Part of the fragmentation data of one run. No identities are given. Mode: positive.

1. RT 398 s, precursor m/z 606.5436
Peak,Product m/z,intensity
1,90.9776,10
2,128.9545,14
3,158.9624,14
4,184.8886,6
5,200.9513,66
6,217.1113,6
7,226.9489,10
8,233.1918,6
9,287.0823,7
10,296.2889,6
11,323.9087,7
12,333.8944,6
13,336.9215,6
14,351.2638,6
15,369.9170,6
16,378.2509,7
17,385.8643,6
18,404.9175,10
19,415.2437,7
20,573.1393,6
21,604.4141,9
22,606.5434,100

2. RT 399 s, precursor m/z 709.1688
Peak,Product m/z,intensity
1,89.9672,17
2,184.8956,11
3,200.9522,15
4,212.9916,10
5,262.2552,11
6,286.1489,10
7,298.3084,11
8,300.9932,10
9,317.2059,15
10,340.3208,10
11,420.3501,10
12,521.1482,10
13,566.5478,15
14,567.5492,23
15,594.1617,12
16,617.1530,14
17,669.9920,11
18,670.0896,13
19,678.1351,10
20,679.1547,11
21,707.1655,100
22,709.1744,36

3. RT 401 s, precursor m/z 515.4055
Peak,Product m/z,intensity
1,83.0601,100
2,84.0572,4
3,104.0539,4
4,128.9544,12
5,133.0997,5
6,174.9790,4
7,178.1078,5
8,184.8880,9
9,196.9179,5
10,256.2593,4
11,257.2709,5
12,260.9470,4
13,265.2699,4
14,284.8478,5
15,309.8486,9
16,321.8646,5
17,337.0854,5
18,349.1925,4
19,377.2551,10
20,455.3168,8
21,457.3317,3
22,513.4111,5

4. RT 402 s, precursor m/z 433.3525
Peak,Product m/z,intensity
1,90.9762,100
2,104.9963,10
3,140.9644,20
4,158.9640,51
5,174.1019,10
6,184.8864,27
7,184.9167,4
8,185.8864,11
9,186.8900,9
10,226.9539,17
11,231.0153,7
12,242.8442,6
13,252.8773,7
14,263.1002,9
15,264.9099,6
16,375.2410,6
17,430.3256,10
18,431.3181,5

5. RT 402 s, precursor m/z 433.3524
Peak,Product m/z,intensity
1,77.0196,9
2,90.9772,47
3,91.9816,5
4,92.9807,11
5,104.9920,12
6,128.9550,8
7,158.9631,100
8,179.0000,7
9,184.8867,19
10,185.8885,8
11,192.9805,7
12,226.9500,18
13,229.0027,5
14,252.8820,9
15,277.1039,5
16,311.2975,9
17,320.8610,8
18,365.2790,10
19,378.2397,6
20,430.2669,6
21,431.2806,7
22,431.3255,6

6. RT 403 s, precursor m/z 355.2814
Peak,Product m/z,intensity
1,77.0042,14
2,78.9829,15
3,83.0286,7
4,83.0812,9
5,90.9727,7
6,95.0168,10
7,97.0449,10
8,98.9918,8
9,99.0226,8
10,115.0584,15
11,117.0402,6
12,119.0528,12
13,121.0462,6
14,128.9518,9
15,129.1014,7
16,151.0764,9
17,161.1313,7
18,169.1222,9
19,177.1643,7
20,240.9171,8
21,251.2698,9
22,355.2818,100

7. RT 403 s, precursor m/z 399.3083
Peak,Product m/z,intensity
1,113.0986,5
2,132.9850,7
3,159.1110,6
4,179.1477,6
5,188.0808,7
6,257.1413,7
7,259.1024,5
8,261.0790,8
9,277.1825,8
10,313.2051,5
11,340.3068,6
12,360.0222,5
13,396.4188,8
14,399.3077,100

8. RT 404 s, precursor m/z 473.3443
Peak,Product m/z,intensity
1,121.0643,8
2,128.9536,8
3,140.0699,6
4,162.9110,7
5,178.0554,6
6,183.1315,7
7,191.1064,8
8,200.9515,19
9,213.0544,7
10,217.0331,7
11,226.1812,6
12,307.0557,8
13,315.1675,6
14,322.0613,7
15,335.1782,3
16,411.0833,6
17,431.2783,5
18,473.3444,100

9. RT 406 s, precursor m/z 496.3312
Peak,Product m/z,intensity
1,81.0689,7
2,83.0609,5
3,90.9753,18
4,129.0755,9
5,158.9656,50
6,184.8855,5
7,186.8910,6
8,226.8768,8
9,226.9530,100
10,227.0562,10
11,256.2636,5
12,267.0378,6
13,341.3855,6
14,357.1565,8
15,362.9361,7
16,384.8756,4
17,427.3301,6
18,437.0740,4
19,494.2394,6
20,494.3937,4
21,494.5738,8
22,496.3270,30

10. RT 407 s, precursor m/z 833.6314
Peak,Product m/z,intensity
1,125.0020,5
2,184.0737,100
3,184.8887,4
4,207.9663,4
5,226.9507,21
6,288.0527,5
7,290.9670,4
8,294.8507,4
9,349.2316,4
10,378.9092,4
11,449.7240,5
12,496.7361,5
13,499.1485,4
14,539.1490,4
15,635.1612,5
16,651.5970,4
17,702.1106,4
18,714.5165,6
19,716.4738,5
20,740.1324,4
21,816.0578,5
22,833.6309,44

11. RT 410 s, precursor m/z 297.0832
Peak,Product m/z,intensity
1,79.0538,8
2,90.9766,100
3,158.9653,8
4,160.9669,12
5,168.0726,10
6,184.8878,30
7,185.8849,7
8,186.2201,10
9,226.9588,9
10,233.0414,9
11,238.1408,14
12,281.0470,25
13,282.0500,6
14,283.0221,9
15,283.0464,8
16,284.0271,12

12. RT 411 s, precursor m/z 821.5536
Peak,Product m/z,intensity
1,106.9493,9
2,158.9614,20
3,184.0729,100
4,185.0750,11
5,226.9532,16
6,245.0673,9
7,298.0959,11
8,346.7979,13
9,356.2552,10
10,388.8443,9
11,426.8259,9
12,429.7741,12
13,487.1810,10
14,501.1515,14
15,502.2496,9
16,640.5364,9
17,673.4866,11
18,674.1602,11
19,677.7028,9
20,808.8231,14
21,817.5427,13
22,821.5535,74

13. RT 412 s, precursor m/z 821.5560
Peak,Product m/z,intensity
1,123.1135,10
2,124.0818,11
3,184.0757,43
4,185.0742,12
5,191.0558,17
6,200.9542,19
7,218.9225,9
8,226.9496,23
9,264.2670,9
10,272.9665,9
11,281.0172,10
12,294.3235,10
13,300.8020,13
14,310.9265,16
15,352.9367,11
16,354.9839,9
17,373.2753,9
18,462.8878,9
19,536.8410,12
20,617.1755,9
21,751.4604,9
22,821.5548,100

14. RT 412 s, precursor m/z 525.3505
Peak,Product m/z,intensity
1,90.9756,9
2,158.9634,8
3,184.8873,16
4,200.9503,9
5,215.0264,9
6,242.8451,9
7,252.8722,13
8,253.8785,10
9,281.0458,8
10,283.2627,19
11,288.1460,10
12,296.0815,9
13,312.0187,11
14,324.1716,8
15,383.1393,9
16,388.8491,9
17,389.2704,10
18,421.9012,9
19,477.1981,9
20,522.6334,12
21,523.4423,10
22,525.3530,100

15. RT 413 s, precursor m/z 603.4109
Peak,Product m/z,intensity
1,80.9461,11
2,90.9769,10
3,128.9542,19
4,132.9881,9
5,197.0931,7
6,200.9566,9
7,213.0835,10
8,224.1937,9
9,226.9467,8
10,251.0754,10
11,262.8574,15
12,264.9185,9
13,266.7176,11
14,284.8160,11
15,321.2397,14
16,482.3589,12
17,493.2085,13
18,500.1971,12
19,506.3141,11
20,511.3439,12
21,601.4523,16
22,603.4044,100

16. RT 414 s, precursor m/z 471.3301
Peak,Product m/z,intensity
1,149.1326,7
2,186.9106,6
3,200.9530,66
4,212.2416,8
5,216.9612,7
6,232.9617,9
7,233.1060,9
8,243.9771,9
9,245.0823,7
10,267.0756,10
11,269.9758,13
12,345.2344,8
13,370.3023,7
14,375.8617,8
15,397.1391,9
16,411.2909,11
17,451.2510,10
18,456.1819,6
19,459.0809,6
20,468.1672,8
21,469.3174,12
22,471.3300,100

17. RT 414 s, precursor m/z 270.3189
Peak,Product m/z,intensity
1,102.1272,16
2,126.0934,8
3,151.1498,7
4,181.0894,6
5,184.2096,12
6,186.2221,100

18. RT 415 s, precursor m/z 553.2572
Peak,Product m/z,intensity
1,90.9783,3
2,158.9618,3
3,184.8903,6
4,216.9267,2
5,218.9264,3
6,224.1292,1
7,226.9465,2
8,279.1493,2
9,282.2755,3
10,284.8502,2
11,285.1119,2
12,310.8377,2
13,350.2111,2
14,419.1833,8
15,420.0411,2
16,420.1904,5
17,437.2636,2
18,516.3024,2
19,550.3370,3
20,550.6298,11
21,551.6273,5
22,553.2563,100

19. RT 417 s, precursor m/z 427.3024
Peak,Product m/z,intensity
1,90.9753,100
2,90.9970,6
3,99.0224,8
4,127.1091,8
5,158.9660,51
6,190.8993,8
7,223.8889,5
8,226.9499,7
9,242.8499,13
10,247.0739,9
11,295.0892,7
12,301.1439,5
13,357.1267,6
14,360.9870,5
15,365.1878,7
16,365.2389,5
17,398.6517,7
18,411.3077,11
19,425.2793,12
20,427.3045,88

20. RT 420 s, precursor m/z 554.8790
Peak,Product m/z,intensity
1,80.9458,19
2,90.9776,38
3,158.9636,82
4,216.9207,100
5,228.0269,16
6,252.8722,21
7,264.2718,20
8,283.2626,100
9,295.2766,17
10,308.9133,17
11,311.3002,21
12,312.2876,37
13,337.1572,18
14,435.1111,18
15,437.2547,18
16,481.2760,18
17,551.5992,18
18,551.6307,34
19,552.8632,21
20,553.1868,24
21,553.2571,66
22,553.3608,50

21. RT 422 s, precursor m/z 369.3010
Peak,Product m/z,intensity
1,86.0981,14
2,90.9775,7
3,102.0953,7
4,119.0868,7
5,126.0782,5
6,140.0670,6
7,184.8902,35
8,185.8851,4
9,227.1783,4
10,285.2967,6
11,369.2988,100

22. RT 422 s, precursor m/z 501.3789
Peak,Product m/z,intensity
1,90.9767,84
2,91.9799,8
3,137.0978,5
4,158.9650,64
5,162.9987,6
6,176.9759,6
7,184.8875,9
8,185.8933,11
9,186.8931,5
10,226.9517,25
11,252.8800,14
12,320.8676,7
13,343.1245,6
14,366.2289,5
15,426.0933,5
16,435.2316,27
17,436.2399,10
18,437.1929,6
19,453.2534,6
20,454.2675,5
21,499.1571,5
22,501.3799,100

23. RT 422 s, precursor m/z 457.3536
Peak,Product m/z,intensity
1,158.9668,3
2,161.0608,2
3,176.0439,3
4,182.1210,3
5,182.9631,2
6,184.8910,12
7,185.8831,3
8,234.1200,3
9,234.9200,3
10,237.9718,2
11,241.0991,3
12,250.1820,3
13,252.8781,2
14,319.0604,3
15,320.8760,3
16,327.1755,2
17,415.2880,3
18,423.2790,4
19,450.9305,3
20,455.2748,4
21,455.3349,5
22,457.3537,100

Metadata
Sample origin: Bacteroides ovatus
Instrument: maXis
Sample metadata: time: 72 h anaerobic incubation; material: bacterial culture; method: polar C18 reverse phase, positive ESI, maXis Q-ToF; medium: reinforced clostridial medium with bile salts; strain: Bacteroides ovatus 3_8_47FAA; extract: methanol
Title: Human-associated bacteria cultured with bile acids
